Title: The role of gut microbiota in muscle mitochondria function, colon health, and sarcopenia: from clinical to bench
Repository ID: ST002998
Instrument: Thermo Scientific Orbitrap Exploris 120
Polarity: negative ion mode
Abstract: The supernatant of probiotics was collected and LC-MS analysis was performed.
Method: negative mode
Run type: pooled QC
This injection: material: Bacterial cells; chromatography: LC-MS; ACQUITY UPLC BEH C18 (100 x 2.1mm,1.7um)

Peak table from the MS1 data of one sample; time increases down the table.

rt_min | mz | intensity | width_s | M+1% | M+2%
3.91 | 663.3 | 1.5e6 | 3 | 24 | 10
3.91 | 460.2 | 1.2e6 | 3 | - | -
3.91 | 388.1 | 8.2e5 | 3 | - | -
3.91 | 279.6 | 4.3e5 | 3 | - | -
3.91 | 336.0 | 4.1e5 | 3 | - | -
3.91 | 408.1 | 3.8e5 | 3 | - | -
3.91 | 865.4 | 3.5e5 | 3 | - | -
3.91 | 736.3 | 3.2e5 | 3 | - | -
3.91 | 655.3 | 2.5e5 | 4 | - | -
3.91 | 621.2 | 2.4e5 | 3 | - | -
3.91 | 465.2 | 2.3e5 | 7 | - | -
3.91 | 528.2 | 2.2e5 | 10 | - | -
3.91 | 411.1 | 2.0e5 | 6 | - | -
3.93 | 523.3 | 1.9e6 | 3 | 26 | -
3.93 | 646.3 | 1.7e6 | 2 | 31 | 24
3.93 | 663.8 | 1.0e6 | 3 | 30 | -
3.93 | 373.2 | 8.3e5 | 9 | - | -
3.93 | 145.0 | 5.5e5 | 3 | - | -
3.93 | 331.2 | 5.2e5 | 9 | - | -
3.93 | 203.0 | 4.8e5 | 5 | - | -
3.93 | 688.2 | 4.7e5 | 3 | - | -
3.93 | 503.2 | 4.3e5 | 4 | - | -
3.93 | 968.0 | 3.7e5 | 4 | - | -
3.93 | 728.8 | 3.7e5 | 3 | 49 | -
3.93 | 575.2 | 3.5e5 | 3 | - | -
3.93 | 729.3 | 3.3e5 | 5 | - | -
3.93 | 967.5 | 3.1e5 | 4 | 70 | -
3.93 | 558.3 | 2.6e5 | 9 | - | -
3.93 | 300.1 | 1.9e5 | 5 | - | -
3.93 | 748.3 | 1.6e5 | 5 | - | -
3.93 | 428.2 | 1.2e5 | 5 | - | -
3.94 | 432.7 | 2.5e6 | 3 | 11 | -
3.94 | 382.1 | 1.8e6 | 3 | 40 | -
3.94 | 433.2 | 1.1e6 | 3 | - | -
3.94 | 866.4 | 1.1e6 | 3 | 44 | -
3.94 | 304.5 | 1.1e6 | 3 | - | -
3.94 | 452.2 | 9.5e5 | 3 | 15 | -
3.94 | 322.6 | 7.3e5 | 3 | - | -
3.94 | 249.1 | 7.2e5 | 3 | - | -
3.94 | 344.1 | 7.0e5 | 3 | - | -
3.94 | 363.2 | 6.1e5 | 2 | - | -
3.94 | 727.3 | 5.7e5 | 3 | - | -
3.94 | 610.1 | 5.6e5 | 3 | - | -
3.94 | 627.3 | 5.4e5 | 6 | - | -
3.94 | 452.7 | 4.5e5 | 3 | - | -
3.94 | 376.1 | 4.0e5 | 3 | - | -
3.94 | 905.4 | 3.6e5 | 3 | - | -
3.94 | 629.8 | 3.5e5 | 3 | - | -
3.94 | 237.0 | 3.5e5 | 7 | - | -
3.94 | 359.7 | 3.2e5 | 3 | - | -
3.94 | 394.1 | 3.1e5 | 9 | - | -
3.94 | 450.1 | 2.9e5 | 3 | - | -
3.94 | 494.2 | 2.6e5 | 16 | - | -
3.94 | 479.9 | 2.4e5 | 3 | - | -
3.94 | 353.1 | 2.0e5 | 9 | - | -
3.94 | 381.2 | 1.6e5 | 11 | - | -
3.94 | 741.4 | 1.2e5 | 5 | - | -
3.94 | 742.3 | 1.0e5 | 6 | - | -
3.95 | 720.3 | 1.2e6 | 3 | 34 | -
3.95 | 431.1 | 9.4e5 | 8 | - | -
3.95 | 720.8 | 8.8e5 | 3 | - | -
3.95 | 600.3 | 3.0e5 | 3 | 56 | -
3.95 | 469.1 | 2.7e5 | 3 | - | -
3.95 | 571.3 | 2.5e5 | 5 | - | -
3.95 | 398.7 | 2.4e5 | 3 | - | -
3.95 | 749.3 | 2.1e5 | 4 | 52 | -
3.95 | 482.2 | 1.6e5 | 4 | - | -
3.95 | 121.0 | 1.4e5 | 8 | - | -
3.96 | 567.3 | 2.5e6 | 3 | - | -
3.96 | 304.1 | 1.9e6 | 6 | - | -
3.96 | 650.3 | 8.7e5 | 3 | 27 | -
3.96 | 650.8 | 6.3e5 | 3 | - | -
3.96 | 1134.7 | 4.8e5 | 3 | 74 | -
3.96 | 343.7 | 4.4e5 | 4 | - | -
3.96 | 188.0 | 4.1e5 | 3 | - | -
3.96 | 515.2 | 3.8e5 | 3 | - | -
3.96 | 650.1 | 2.6e5 | 5 | - | -
3.96 | 557.2 | 2.5e5 | 4 | - | -
3.96 | 658.8 | 1.9e5 | 3 | - | -
3.96 | 435.2 | 1.9e5 | 9 | - | -
3.96 | 908.4 | 1.4e5 | 4 | - | -
3.97 | 324.5 | 1.1e6 | 4 | - | -
3.97 | 223.0 | 1.1e6 | 3 | - | -
3.97 | 523.2 | 1.0e6 | 3 | - | -
3.97 | 189.1 | 7.1e5 | 3 | - | -
3.97 | 385.1 | 7.0e5 | 5 | - | -
3.97 | 438.6 | 6.2e5 | 3 | - | -
3.97 | 587.3 | 5.0e5 | 3 | - | -
3.97 | 733.3 | 2.9e5 | 5 | 35 | -
3.97 | 325.0 | 2.7e5 | 5 | - | -
3.97 | 314.6 | 1.9e5 | 3 | - | -
3.97 | 420.7 | 9.9e4 | 7 | - | -
3.98 | 688.3 | 1.4e6 | 5 | 32 | -
3.98 | 473.2 | 1.3e6 | 9 | - | -
3.98 | 611.2 | 9.4e5 | 3 | 26 | -
3.98 | 489.2 | 8.0e5 | 5 | - | -
3.98 | 387.2 | 7.2e5 | 3 | - | -
3.98 | 530.2 | 4.5e5 | 7 | - | -
3.98 | 546.2 | 3.2e5 | 3 | - | -
3.98 | 702.3 | 3.1e5 | 3 | 33 | -
